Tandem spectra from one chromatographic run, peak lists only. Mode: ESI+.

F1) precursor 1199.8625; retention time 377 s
m/z|intensidad
415.2793|100
807.5735|61
413.2640|54
808.5762|38
416.2842|27
433.2889|15
414.2682|14
809.5809|13
805.5576|12
419.1803|11
811.4756|7
805.4602|6
434.2972|6
417.2889|6
807.4796|6
806.5576|4
803.4336|2
357.2729|2

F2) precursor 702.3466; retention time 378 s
m/z|intensidad
702.3499|100
357.2798|8
311.1538|5
672.3325|5
293.1166|5
449.2661|4
358.2761|4
261.1489|4
464.1700|4
160.0962|4
308.2229|4
558.4203|4
184.0750|4
700.4426|4
699.3381|3
222.0808|3
107.0831|3
186.0966|3
320.1455|3
104.1138|3
263.1423|3
340.2685|3

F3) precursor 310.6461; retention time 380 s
m/z|intensidad
266.0341|100
240.0521|37
230.0116|32
238.0405|32
248.0231|28
284.0409|19
267.0386|13
227.1825|12
213.1626|12
220.0263|11
145.1065|10
157.1033|9
91.0622|8
285.0448|8
222.0382|7
186.0258|7
254.2051|6
159.1230|6
107.0885|6
241.0600|6
109.1070|5
231.0260|5

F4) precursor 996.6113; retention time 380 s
m/z|intensidad
604.3220|100
605.3274|32
192.0655|14
606.3337|10
193.0691|5
602.3522|5
601.3680|3
582.3307|3
604.2393|3
605.2255|3
583.3301|3
502.2627|2
419.1806|2

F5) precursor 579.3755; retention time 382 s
m/z|intensidad
146.0619|100
192.0658|69
174.0565|51
355.2635|50
188.0706|10
205.0983|10
147.0670|6
356.2639|5
147.1199|4
337.2476|4
245.1472|4
213.1619|3
339.2646|3
193.0709|3
543.3547|3
227.1411|3
161.1297|3
175.1483|2
259.1717|2
273.1856|2
187.1486|2
175.0616|2

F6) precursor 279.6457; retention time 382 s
m/z|intensidad
184.0746|100
104.1111|30
216.9794|27
228.9772|17
190.9639|16
125.0039|15
172.9534|11
149.0138|11
131.0055|10
112.9934|10
86.1018|7
198.9662|7
167.0233|5
258.0403|5
154.9428|5
192.9600|4
246.9912|4
185.0773|4
240.0999|4
162.9507|4
181.0284|4
257.1057|4

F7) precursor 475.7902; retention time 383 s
m/z|intensidad
184.0750|100
467.2680|89
449.2582|86
240.0998|69
104.1109|68
447.2421|62
431.2489|53
337.2718|53
280.1490|50
337.2099|46
415.2794|42
450.2572|39
473.1997|30
465.2476|25
95.0912|22
413.2345|19
432.2516|18
473.3451|17
338.2061|17
123.0834|16
474.2808|14
158.0383|14

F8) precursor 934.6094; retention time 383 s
m/z|intensidad
542.3195|100
543.3248|27
104.1103|13
483.2444|10
544.3304|5
520.3369|3

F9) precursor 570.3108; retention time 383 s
m/z|intensidad
184.0739|100
520.3377|68
104.1110|23
521.3509|19
447.2358|14
343.2411|13
185.0745|12
315.2441|10
437.2737|9
109.1027|8
344.2401|8
483.2375|8
258.1082|7
229.1502|6
503.3064|6
550.2151|6
467.2591|6
297.1270|6
227.1299|5
240.0970|5
273.1855|5
357.2789|5

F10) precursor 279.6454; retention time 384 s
m/z|intensidad
184.0740|100
104.1111|29
216.9778|19
228.9772|17
149.0155|14
190.9638|14
180.9594|11
198.9714|10
112.9961|9
86.1023|9
162.9480|8
131.0052|8
107.0875|7
136.9352|7
192.9593|7
125.0044|7
185.0841|6
109.1023|6
224.1048|5
118.9236|5
154.9397|4
181.0286|4

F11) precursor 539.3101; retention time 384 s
m/z|intensidad
483.2453|100
104.1109|66
484.2459|12
146.9857|8
86.1020|5
537.3253|4
539.3096|3
337.2691|3
449.2513|3
237.1042|3
496.2803|3
249.1161|3
240.0990|3
425.3010|3
450.2646|3
536.4065|3
537.3888|3
414.3116|2
243.1732|2
299.1580|2
159.1203|2
345.1568|2

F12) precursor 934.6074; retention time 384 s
m/z|intensidad
542.3182|100
543.3227|28
104.1103|13
483.2417|8
542.2562|7
520.3411|5
522.3357|5
484.2562|4
265.1216|4
528.3597|4
544.3278|4
180.1002|4
435.2357|4
86.1033|4
495.2886|4
521.3427|4
543.3727|3
560.3729|3
191.0718|3
307.1989|3
467.2355|3
561.2551|3

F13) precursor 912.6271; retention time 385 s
m/z|intensidad
520.3366|100
521.3452|26
522.3391|10
104.1122|7
184.0729|6
542.3140|5
517.3100|4
294.2215|4
499.3326|4
192.0606|4
504.2747|4
105.1161|3
244.1358|3
307.2271|3
373.9446|3
186.0764|3
135.1221|3
567.2731|3
339.2484|3
268.2585|3
335.2666|3
303.2652|3

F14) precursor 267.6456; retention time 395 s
m/z|intensidad
184.0740|100
216.9774|47
104.1114|44
190.9646|28
112.9929|26
228.9816|21
86.1044|17
118.9246|16
136.9338|15
105.1144|15
125.0020|15
172.9530|14
180.9605|14
149.0126|13
131.0072|13
258.0485|10
217.9847|10
198.9697|8
231.9624|8
167.0262|8
98.9854|7
163.0121|7

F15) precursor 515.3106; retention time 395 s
m/z|intensidad
459.2468|100
104.1113|51
146.9854|7
460.2464|7
478.3216|5
513.3517|4
184.0758|4
313.2693|4
449.2507|3
496.3367|3
513.3026|3
478.2546|2

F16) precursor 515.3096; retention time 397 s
m/z|intensidad
459.2466|100
104.1110|43
513.3107|13
460.2520|12
449.2525|10
313.2656|9
513.3585|8
177.0599|6
184.0693|5
238.0708|5
86.0963|5
213.0425|4
191.1806|4
148.0041|4
146.9830|4
433.1303|4
163.1471|4
467.2589|4
447.2356|4
429.2214|4
434.1722|4
427.3208|4

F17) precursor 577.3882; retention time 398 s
m/z|intensidad
577.3966|100
148.0065|14
161.1355|10
343.1059|9
409.3380|9
575.3960|8
341.1913|8
305.1031|8
279.2360|8
244.9498|8
184.0715|7
349.0471|7
193.0567|7
357.2690|7
415.1769|7
134.9969|7
136.0607|7
277.2115|6
394.4822|6
79.0620|6
339.2747|6
165.1309|6

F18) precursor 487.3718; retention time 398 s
m/z|intensidad
487.3652|100
135.1183|45
185.1337|39
173.1320|35
107.0925|34
484.3125|33
89.0656|33
159.1243|22
201.1679|22
217.0861|19
123.1207|18
184.1207|18
251.0302|18
105.0339|18
249.1812|17
150.0685|17
287.0941|16
392.8161|16
473.2588|16
220.1186|15
419.1754|15
161.1392|15

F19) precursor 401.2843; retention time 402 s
m/z|intensidad
401.2858|100
107.0899|10
231.0264|10
135.1229|9
105.0672|8
170.0318|8
233.2254|8
114.0568|7
81.0774|6
295.1197|6
107.0539|5
233.9043|5
121.1013|5
98.0651|5
228.9814|5
145.0294|5
173.1353|5
256.1244|5
307.0073|5
159.0351|5
161.0972|5
311.2144|5

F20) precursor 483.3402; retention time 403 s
m/z|intensidad
483.3405|100
98.9877|18
313.2664|17
481.3242|12
150.1399|11
339.2783|10
437.2665|9
104.1091|9
173.0250|9
239.0844|9
91.0557|8
148.0056|8
184.0733|8
215.1815|7
179.1504|7
246.9901|7
161.1338|6
135.1164|6
314.2719|6
421.1967|6
85.0358|6
107.0539|6

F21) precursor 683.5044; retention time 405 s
m/z|intensidad
683.5053|100
351.2467|8
352.2544|6
353.2639|6
280.2323|3
354.2741|3
163.1135|3
104.1121|2
196.1356|2
184.0774|2
370.2630|2
619.7177|2
263.1297|2
223.1029|2
681.4642|2
131.0882|2
339.1605|2
385.1908|2
85.0711|2
486.2773|2
449.2780|2
302.2511|2

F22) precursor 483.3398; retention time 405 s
m/z|intensidad
483.3417|100
313.2732|18
184.0741|16
437.2549|13
481.3304|9
339.2910|9
155.0082|8
98.9924|6
85.0336|5
149.1055|5
125.0020|5
226.1481|4
147.1197|4
85.1091|4
95.0844|4
332.8221|4
210.1276|3
466.2364|3
465.3275|3
228.1333|3
86.1040|3
440.8377|3

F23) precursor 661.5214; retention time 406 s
m/z|intensidad
279.2322|100
261.2198|42
297.2433|33
280.2371|22
243.2121|15
109.1042|13
209.1528|9
97.1070|8
147.1243|7
281.2330|7
520.2397|7
262.2212|6
181.1250|6
159.1406|6
298.2406|6
329.2639|5
135.1185|5
159.1200|5
311.2507|5
223.1694|5
566.3114|5
233.2286|5

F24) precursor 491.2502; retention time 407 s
m/z|intensidad
491.2533|100
155.0142|41
287.0652|38
253.0801|28
98.9901|20
473.2372|17
240.0705|13
121.1098|11
489.3494|11
205.0667|9
201.1656|9
149.1320|9
285.0539|9
228.0295|9
267.0416|8
286.0575|8
182.0400|8
461.2353|8
107.0859|7
413.2549|7
105.0714|7
289.0767|7

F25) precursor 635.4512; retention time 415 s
m/z|intensidad
355.2133|100
337.2043|89
338.2073|16
356.2199|15
339.2029|4
357.2193|4
378.2249|3
351.2526|3
339.1529|2
355.1540|2
359.2199|2
209.0820|2

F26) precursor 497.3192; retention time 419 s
m/z|intensidad
497.3217|100
184.0733|42
155.0112|21
98.9907|15
407.1930|12
126.0218|10
159.1159|9
183.1157|8
100.9903|8
301.1565|8
165.0882|7
234.0588|7
353.1996|7
431.2533|7
242.9887|7
198.9791|7
274.1787|6
317.2401|6
281.1138|6
360.1797|6
181.0274|6
271.1806|6

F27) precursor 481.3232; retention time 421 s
m/z|intensidad
481.3293|100
437.2674|15
224.0942|9
395.1831|9
149.1371|8
355.2124|8
161.1335|8
356.1384|8
317.2461|7
311.9720|7
220.0889|7
365.1819|7
216.0033|7
249.1076|7
206.1700|7
239.9954|7
409.2071|7
193.0766|6
131.0885|6
148.0559|6
259.1665|6
281.0785|6

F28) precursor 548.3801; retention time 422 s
m/z|intensidad
548.3823|100
475.2052|64
246.9882|45
457.2085|25
451.2192|24
413.2676|22
339.2191|20
355.2054|18
507.2464|17
546.3466|16
425.2999|16
244.0824|15
420.1890|15
426.8107|14
190.9630|13
237.1741|13
471.1165|13
232.1311|13
247.9964|13
517.2275|13
123.0848|13
511.3363|13

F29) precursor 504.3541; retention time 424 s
m/z|intensidad
504.3584|100
184.0790|44
451.2112|30
104.1057|20
319.1776|17
182.0912|17
242.1189|16
170.1076|16
297.1085|16
145.0827|16
287.1369|16
349.1849|16
323.2329|15
329.0872|15
190.0920|15
240.1840|15
136.1219|14
444.0013|14
212.1153|14
160.0562|14
502.3481|14
219.1189|13

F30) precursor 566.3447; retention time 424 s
m/z|intensidad
146.0636|100
192.0667|45
174.0598|41
147.0656|17
193.0680|14
161.1372|12
357.2745|10
247.1616|8
358.2761|8
95.0951|6
151.1107|6
159.1186|6
173.1309|5
188.0700|5
207.1398|5
147.1150|5
149.1364|5
189.1674|4
216.1830|4
386.1395|4
189.1280|4
109.1046|4

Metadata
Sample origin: Mus musculus
Acquired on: maXis 4G
Extract: methanol-water (7:3)
Time: time point 1
Material: feces
Treatment: taurocholic acid gavage
Project: Bile acids gavage experiment
Tags: bile acids, mice
MassIVE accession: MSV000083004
